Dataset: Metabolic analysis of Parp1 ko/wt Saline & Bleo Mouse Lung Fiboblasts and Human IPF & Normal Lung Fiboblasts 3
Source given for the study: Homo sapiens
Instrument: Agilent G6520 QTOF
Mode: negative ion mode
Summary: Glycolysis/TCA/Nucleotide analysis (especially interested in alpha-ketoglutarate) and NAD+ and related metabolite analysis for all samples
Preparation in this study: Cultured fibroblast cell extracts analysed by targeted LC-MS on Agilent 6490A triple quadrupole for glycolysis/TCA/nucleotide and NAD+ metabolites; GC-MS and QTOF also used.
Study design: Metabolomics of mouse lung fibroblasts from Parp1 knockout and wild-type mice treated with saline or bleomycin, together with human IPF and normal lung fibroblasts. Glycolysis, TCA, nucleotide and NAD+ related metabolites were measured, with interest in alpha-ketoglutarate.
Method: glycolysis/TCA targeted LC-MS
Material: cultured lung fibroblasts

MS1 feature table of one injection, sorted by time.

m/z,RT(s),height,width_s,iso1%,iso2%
195.033,1992,6.0e2,5,-,-
994.028,1993,8.0e2,117,-,-
209.067,1993,7.0e2,7,-,-
271.156,1993,7.0e2,30,-,-
1006.977,1993,5.9e2,37,-,-
209.936,1993,5.7e2,9,-,-
959.226,1993,5.4e2,8,-,-
329.091,1993,5.0e2,12,-,-
387.011,1993,4.8e2,9,-,-
312.908,1994,6.4e2,32,-,-
984.986,1994,5.5e2,15,-,-
196.903,1994,5.3e2,29,-,-
177.040,1996,7.4e2,7,-,-
174.955,1996,5.9e2,26,-,-
340.994,1996,5.1e2,10,-,-
999.014,1997,6.3e2,25,-,-
299.004,1998,9.5e2,8,-,-
305.022,1998,8.0e2,13,-,-
603.951,1998,7.5e2,13,-,-
1080.008,1998,5.4e2,21,-,-
187.096,1998,5.0e2,17,-,-
380.987,1998,4.9e2,10,-,-
417.073,1999,8.0e2,33,-,-
199.168,1999,6.8e2,12,-,-
183.007,1999,6.0e2,15,-,-
858.971,1999,5.3e2,20,-,-
608.104,1999,4.9e2,21,-,-
151.052,2000,9.4e2,35,-,-
935.966,2000,7.2e2,26,-,-
286.909,2000,7.1e2,19,-,-
303.230,2000,6.7e2,32,-,-
209.070,2000,5.4e2,9,-,-
417.075,2001,9.0e2,9,-,-
176.892,2001,6.9e2,11,-,-
1036.063,2001,6.1e2,44,-,-
757.981,2001,5.9e2,15,-,-
112.985,2001,5.9e2,43,-,-
313.077,2001,5.6e2,10,-,-
286.098,2001,5.2e2,8,-,-
316.061,2002,8.7e2,62,-,-
225.077,2002,7.0e2,9,-,-
298.997,2003,6.2e2,6,-,-
195.907,2003,6.1e2,8,-,-
582.952,2003,5.1e2,9,-,-
142.018,2004,5.3e2,16,-,-
757.973,2005,5.3e2,7,-,-
312.909,2006,4.9e2,10,-,-
339.029,2007,8.0e2,29,-,-
423.092,2007,7.7e2,36,-,-
195.902,2007,6.8e2,9,-,-
152.929,2007,6.3e2,23,-,-
176.989,2008,9.1e2,63,-,-
272.882,2008,6.0e2,32,-,-
725.517,2008,4.9e2,10,-,-
262.061,2009,8.1e2,23,-,-
276.045,2009,6.2e2,6,-,-
192.957,2009,6.0e2,11,-,-
265.144,2009,6.0e2,25,-,-
176.896,2010,6.8e2,9,-,-
286.099,2010,6.4e2,10,-,-
325.014,2011,9.6e2,7,-,-
305.017,2011,9.1e2,20,-,-
174.990,2011,7.9e2,26,-,-
968.999,2011,6.9e2,77,-,-
481.961,2011,6.1e2,30,-,-
271.082,2012,8.9e2,5,-,-
116.073,2013,5.5e2,25,-,-
437.103,2013,5.0e2,12,-,-
137.890,2014,7.5e2,41,-,-
130.087,2014,7.2e2,37,-,-
265.148,2014,4.9e2,9,-,-
211.065,2015,6.2e2,11,-,-
265.001,2016,4.9e2,9,-,-
199.169,2017,7.9e2,32,-,-
165.039,2017,6.8e2,30,-,-
858.981,2017,5.0e2,17,-,-
225.077,2018,6.6e2,9,-,-
757.972,2018,6.2e2,8,-,-
239.058,2019,8.0e2,24,-,-
709.941,2019,7.7e2,77,-,-
935.963,2019,7.7e2,9,-,-
423.094,2019,7.4e2,22,-,-
195.032,2019,6.4e2,21,-,-
322.965,2019,6.2e2,19,-,-
113.022,2019,6.1e2,19,-,-
469.943,2019,5.9e2,31,-,-
387.016,2019,5.8e2,14,-,-
329.091,2020,5.5e2,11,-,-
176.895,2020,5.4e2,37,-,-
138.019,2021,5.2e2,49,-,-
177.039,2022,1.0e3,31,-,-
195.905,2023,7.2e2,63,-,-
1062.018,2024,1.0e3,40,-,-
347.009,2024,8.5e2,24,-,-
757.983,2025,7.2e2,18,-,-
130.086,2025,7.0e2,30,-,-
305.247,2025,6.4e2,45,-,-
265.149,2025,5.7e2,19,-,-
271.153,2025,4.9e2,11,-,-
608.101,2026,6.0e2,21,-,-
